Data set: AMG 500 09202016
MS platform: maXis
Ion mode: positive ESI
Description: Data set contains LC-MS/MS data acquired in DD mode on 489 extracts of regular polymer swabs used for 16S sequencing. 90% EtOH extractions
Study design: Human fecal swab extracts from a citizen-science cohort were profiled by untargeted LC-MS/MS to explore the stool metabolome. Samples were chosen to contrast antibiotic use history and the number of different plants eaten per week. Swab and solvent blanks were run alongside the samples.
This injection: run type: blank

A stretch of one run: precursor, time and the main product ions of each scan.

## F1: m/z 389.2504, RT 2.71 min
tall: 389.251
medium: 387.235
short: 83.088, 109.103, 149.022, 150.024, 323.907, 339.304

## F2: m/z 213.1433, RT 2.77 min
tall: 145.042, 195.120, 213.144
medium: 89.059, 93.067, 125.061, 129.046, 133.091, 149.938, 162.007, 164.901, 166.069, 172.950, 179.100, 203.931
short: 157.005

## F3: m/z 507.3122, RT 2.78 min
tall: 489.305, 507.315
medium: 89.060, 131.971, 137.135, 163.158, 196.031, 250.992, 328.667, 443.261, 445.504, 451.487, 487.153, 490.308, 500.364, 505.173, 505.289
short: 116.073, 133.085, 151.068, 187.114, 203.178, 216.174, 234.088, 305.135, 325.240, 329.125, 337.126

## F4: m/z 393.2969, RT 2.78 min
tall: 393.296
medium: 134.994, 142.084, 143.122, 149.023, 150.023, 152.113, 161.127, 163.108, 165.091, 167.030, 169.124, 191.061, 205.125, 227.124, 227.197, 232.015, 246.028, 263.095, 276.735, 279.243, 286.164, 336.013, 363.217, 373.031, 391.226
short: 131.048, 136.121

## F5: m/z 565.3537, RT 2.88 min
tall: 547.346, 565.355
medium: 548.348
short: 85.063, 89.062, 90.063, 91.027, 123.077, 133.084, 149.134, 155.097, 158.069, 160.029, 175.112, 177.111, 191.096, 219.078, 267.077, 295.149, 305.173, 415.262, 436.767, 509.234, 523.150, 549.348, 558.427, 562.268, 563.297

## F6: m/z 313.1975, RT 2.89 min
tall: 313.198
medium: 123.125, 125.097, 127.113, 147.081, 162.080, 178.906, 237.112, 242.978, 295.230, 311.139, 311.218
short: 111.082, 145.100, 192.147, 193.096, 211.016, 231.158, 235.202, 237.185, 245.188, 262.129

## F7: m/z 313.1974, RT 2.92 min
tall: 313.198
medium: 273.114, 280.009, 311.221
short: 99.987, 107.089, 116.985, 129.067, 133.084, 134.067, 146.095, 163.090, 163.147, 167.018, 177.088, 192.074, 201.124, 213.165, 226.178, 236.170, 255.085, 261.065, 268.098, 276.125, 277.218, 297.082

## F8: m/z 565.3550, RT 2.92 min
tall: 547.347, 565.354
medium: 548.354, 563.326
short: 87.047, 117.068, 127.015, 129.068, 133.063, 134.088, 146.098, 156.987, 183.115, 216.126, 263.082, 300.061, 305.154, 325.042, 329.032, 397.172, 447.181, 450.303, 467.512, 531.318, 532.268, 555.737, 563.223, 563.372

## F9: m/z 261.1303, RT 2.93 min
tall: 261.130
medium: 81.068, 88.075, 174.102, 207.057, 259.072
short: 99.040, 153.072, 177.166, 179.144, 203.881, 239.094, 248.219

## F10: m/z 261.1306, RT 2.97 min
tall: 261.129
medium: 174.089
short: 119.084, 121.084, 131.005, 134.057, 157.001, 167.139, 169.035, 177.031, 191.087, 192.064, 196.102, 197.065, 200.162, 227.080, 234.090, 238.945, 244.166

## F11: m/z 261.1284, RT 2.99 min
tall: 261.127
medium: 134.056, 209.080, 231.125, 249.108, 250.053, 259.114
short: 143.085, 154.072, 163.016, 216.087, 225.177

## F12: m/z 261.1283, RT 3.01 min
tall: 261.126
medium: 84.082, 106.081, 123.108, 145.070, 151.088, 198.065, 200.133, 204.108, 239.115, 259.120
short: 225.141

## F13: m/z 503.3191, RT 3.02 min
tall: 503.319
short: 87.043, 101.097, 109.101, 117.089, 125.062, 145.103, 155.101, 173.078, 175.148, 187.041, 205.152, 233.178, 240.891, 250.179, 271.167, 291.092, 329.155, 337.127, 381.308, 424.956, 446.073, 460.493, 477.775, 483.250, 496.211, 501.305, 501.344

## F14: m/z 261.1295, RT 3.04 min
tall: 261.128
medium: 85.064, 123.079, 123.117, 133.092, 200.194, 229.146, 243.104, 244.169
short: 127.076, 171.127, 223.084, 242.186, 259.177

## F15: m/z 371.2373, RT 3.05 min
tall: 371.240
medium: 129.054, 147.066
short: 81.033, 83.049, 91.054, 93.071, 98.972, 101.059, 111.044, 140.064, 143.083, 148.069, 161.095, 167.026, 205.046, 223.094, 228.197, 243.212, 249.186, 269.271, 279.189, 299.060, 301.202, 309.133, 354.294, 369.190, 369.298

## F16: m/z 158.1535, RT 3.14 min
tall: 158.152
medium: 95.082, 102.090, 121.100, 139.106, 147.045
short: 98.952, 138.966

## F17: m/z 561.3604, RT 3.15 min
tall: 561.360
short: 79.050, 95.061, 115.048, 133.091, 135.098, 137.131, 159.136, 195.140, 239.180, 261.190, 268.215, 292.063, 319.225, 328.666, 362.815, 379.240, 388.996, 397.147, 408.316, 427.262, 441.113, 472.988, 489.964, 501.066, 534.992, 559.049, 559.308

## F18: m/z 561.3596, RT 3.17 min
tall: 561.360
medium: 559.304
short: 85.064, 95.011, 117.060, 117.087, 130.047, 148.114, 162.993, 163.013, 171.067, 173.134, 175.118, 185.124, 199.075, 217.178, 219.116, 250.187, 271.124, 300.115, 323.088, 335.124, 342.165, 343.940, 414.931, 529.049, 559.387, 559.458

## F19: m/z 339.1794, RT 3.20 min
tall: 107.086, 337.249, 339.179
medium: 81.047, 135.077, 139.067, 147.113, 153.019, 153.095, 159.070, 161.062, 165.060, 172.137, 179.069, 187.134, 193.086, 221.118, 234.069, 240.916, 249.185, 259.112, 261.222, 275.202, 281.160, 304.221, 319.240, 337.204, 337.286

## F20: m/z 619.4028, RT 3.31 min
tall: 619.400
short: 101.064, 131.088, 145.024, 176.993, 182.992, 183.109, 188.097, 194.967, 197.137, 233.175, 249.097, 281.041, 287.941, 316.276, 317.072, 318.064, 318.262, 319.721, 333.166, 408.243, 430.787, 445.306, 455.280, 540.005, 576.998, 605.396, 616.415

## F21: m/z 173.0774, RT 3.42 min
tall: 173.078
medium: 82.051, 119.016, 122.020, 126.997, 148.975, 150.011, 154.016
short: 81.067, 98.985, 142.082, 158.094, 158.958

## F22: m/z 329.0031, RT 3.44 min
tall: 98.982, 116.995, 174.991
medium: 123.081, 176.990, 245.200, 327.136
short: 84.082, 93.069, 101.059, 109.064, 128.108, 137.093, 165.124, 171.012, 185.151, 211.109, 252.999, 270.237, 311.218, 312.186, 325.048, 327.177, 327.257

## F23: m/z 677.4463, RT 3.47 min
tall: 677.446
short: 90.063, 103.036, 133.091, 134.106, 149.011, 154.053, 165.054, 175.133, 181.124, 227.128, 272.985, 276.211, 279.037, 307.202, 330.190, 333.137, 351.003, 351.212, 421.266, 484.135, 512.291, 514.877, 532.277, 657.108, 674.422, 674.509, 675.439

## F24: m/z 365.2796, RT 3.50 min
tall: 365.280
medium: 97.066, 127.071, 135.115, 165.129, 173.054, 176.018, 180.104, 207.026, 248.175, 279.233, 294.157, 347.282, 349.329
short: 83.084, 107.088, 113.025, 167.147, 195.122, 214.986, 216.997, 250.221, 264.064, 292.057, 322.108, 352.968, 357.171, 363.038

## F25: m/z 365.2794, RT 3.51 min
tall: 365.277
medium: 82.061, 116.077, 134.993, 211.097, 216.983, 219.028, 257.239, 279.094, 279.193, 324.047, 331.224, 335.029, 363.211, 363.246
short: 156.089, 171.140, 225.878, 247.178, 251.068, 254.210, 286.208, 291.028, 303.871, 327.216, 329.214, 336.369, 343.189

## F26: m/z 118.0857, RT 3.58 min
tall: 118.085
medium: 105.519

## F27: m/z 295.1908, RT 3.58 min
tall: 85.027, 101.024, 123.084, 165.054, 175.108, 195.175, 203.111, 221.119, 239.123, 279.232, 295.188
medium: 83.087, 85.066, 111.117, 117.068, 133.105, 137.058, 139.107, 147.048, 156.100, 161.095, 179.103, 180.079, 193.119, 206.116, 277.183, 293.205, 293.236

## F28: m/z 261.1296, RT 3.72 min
tall: 261.129
medium: 145.105, 161.119, 169.037, 234.179, 241.264, 244.214, 254.902, 258.735
short: 133.101, 146.999, 167.105, 170.035, 171.037, 203.066, 236.881, 248.035, 259.115

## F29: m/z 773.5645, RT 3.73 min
tall: 117.090, 175.132, 233.173
medium: 99.079, 101.096, 135.103, 176.134, 291.216, 292.217, 349.266
short: 115.078, 234.175, 353.264

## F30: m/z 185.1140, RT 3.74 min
tall: 161.973, 185.113
medium: 83.085, 109.107, 121.061, 123.847, 126.130, 132.968, 162.900

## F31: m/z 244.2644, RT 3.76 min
tall: 244.263
short: 95.084, 111.115, 131.102, 140.994, 153.166, 228.080, 228.995, 238.918

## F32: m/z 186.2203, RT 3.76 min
tall: 186.221
medium: 135.971, 149.130, 174.979
short: 85.099, 116.970, 163.112, 167.177, 179.953

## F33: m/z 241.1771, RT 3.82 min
tall: 241.177
medium: 89.058, 223.115
short: 95.080, 109.100, 121.100, 139.083, 149.013, 151.145, 159.081, 175.074, 200.095, 202.077, 206.928, 214.142

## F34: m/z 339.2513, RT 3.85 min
tall: 337.234, 339.247
medium: 95.086, 126.024, 323.262, 337.199
short: 81.067, 121.098, 125.017, 129.057, 136.072, 181.035, 206.121, 227.892, 232.137, 247.152, 265.090, 266.043, 293.241, 310.846, 319.216, 320.236, 321.315, 322.268, 323.208, 326.171, 337.093, 337.288

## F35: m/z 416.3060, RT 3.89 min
tall: 99.080, 117.089, 175.133
medium: 77.063, 79.051, 81.070, 94.061, 94.077, 115.072, 118.096, 119.084, 135.121, 176.135, 177.130, 187.147, 213.090, 223.132, 247.207, 249.065, 261.007, 263.207, 298.214, 315.931, 343.126, 373.231, 391.243, 398.378, 399.256

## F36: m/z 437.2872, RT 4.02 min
tall: 437.285
medium: 435.261
short: 89.061, 98.984, 99.079, 117.079, 134.027, 145.038, 155.016, 163.149, 172.095, 177.109, 177.161, 184.035, 209.911, 223.150, 229.219, 241.182, 289.108, 307.157, 332.319, 343.150, 366.978, 379.299, 379.418, 391.109, 407.916, 435.766

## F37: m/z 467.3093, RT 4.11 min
tall: 467.309
medium: 117.093, 233.174
short: 113.027, 135.076, 141.128, 155.014, 164.958, 165.045, 175.133, 177.113, 187.151, 195.079, 240.076, 250.807, 271.007, 303.146, 329.181, 362.025, 385.256, 392.243, 419.097, 430.160, 445.472, 464.339, 464.797, 465.283, 465.319

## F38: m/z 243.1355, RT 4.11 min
tall: 243.135
medium: 233.146
short: 150.971, 155.017, 181.153, 185.132, 202.181, 214.098, 219.128, 224.107

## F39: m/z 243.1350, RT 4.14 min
tall: 243.134
short: 95.086, 97.103, 127.112, 135.116, 149.005, 150.140, 165.122, 207.215, 225.152, 238.911

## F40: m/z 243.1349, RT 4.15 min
tall: 243.135
short: 83.083, 85.102, 95.085, 109.099, 110.103, 123.118, 137.126, 141.067, 162.991, 171.004, 173.097, 186.842, 189.159, 196.059, 198.936, 205.033, 206.126, 206.202, 210.916, 220.193, 223.164, 225.183, 228.086

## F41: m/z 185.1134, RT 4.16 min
tall: 83.084, 116.965, 117.883, 122.104, 179.863, 183.118

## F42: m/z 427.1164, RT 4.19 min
tall: 121.028, 333.072, 427.116
medium: 122.031, 168.055, 232.086, 277.085, 305.087, 334.080, 409.109
short: 139.056, 140.063, 140.097, 155.008, 171.134, 204.092, 205.062, 215.086, 278.085, 303.232, 311.294, 325.134, 333.014, 373.280, 383.198, 407.260, 411.114, 425.284

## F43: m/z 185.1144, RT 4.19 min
tall: 185.113
medium: 83.085, 95.017, 97.064, 114.958, 116.966, 132.968, 135.971, 150.105, 151.141, 155.964, 159.916, 159.933, 167.045, 181.952

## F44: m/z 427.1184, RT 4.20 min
tall: 121.028, 333.077, 427.119
medium: 107.084, 111.041, 122.030, 168.058, 334.072, 409.119, 410.114
short: 95.081, 121.968, 122.104, 181.066, 186.070, 189.069, 223.211, 231.082, 251.074, 268.268, 277.087, 305.079, 306.042, 381.107, 405.799, 407.215, 408.246, 409.184

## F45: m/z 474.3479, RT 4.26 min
tall: 117.090, 175.132
medium: 77.060, 99.079, 108.085, 118.094, 135.097, 176.138, 233.175, 251.181, 350.265
short: 81.069, 87.043, 93.066, 107.085, 115.073, 137.109, 147.113, 149.109, 232.759, 247.176, 309.229, 321.130, 367.272, 425.319, 471.304, 472.334

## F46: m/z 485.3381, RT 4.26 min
tall: 81.030, 117.090, 175.132
medium: 99.081, 118.092, 135.093, 139.056, 186.125, 215.144, 233.175, 291.214, 367.261, 429.284, 447.294, 483.296
short: 77.060, 101.094, 102.095, 116.077, 176.132, 215.125, 225.030, 226.173, 297.162, 313.200, 349.251, 424.304, 485.340

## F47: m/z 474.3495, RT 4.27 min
tall: 117.090, 175.133
medium: 87.043, 99.078, 101.093, 108.087, 115.074, 118.095, 233.172
short: 77.060, 135.100, 149.133

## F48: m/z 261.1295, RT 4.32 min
tall: 261.130
medium: 85.023, 85.099, 119.087, 130.063, 131.085, 148.086, 189.116, 200.206, 223.195, 226.873, 242.278, 245.103, 250.843, 251.912, 259.110
short: 236.878, 243.179

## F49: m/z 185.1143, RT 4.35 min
tall: 185.113
medium: 114.955, 116.971, 125.134, 149.128, 155.992, 158.957, 162.905

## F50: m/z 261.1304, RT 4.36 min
tall: 261.130
medium: 177.089, 231.917, 259.112
short: 89.061, 95.084, 150.131, 188.102, 190.165, 230.166

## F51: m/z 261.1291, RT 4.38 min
tall: 261.131
medium: 103.037, 111.066, 214.129, 259.188, 259.245
short: 248.923, 259.122
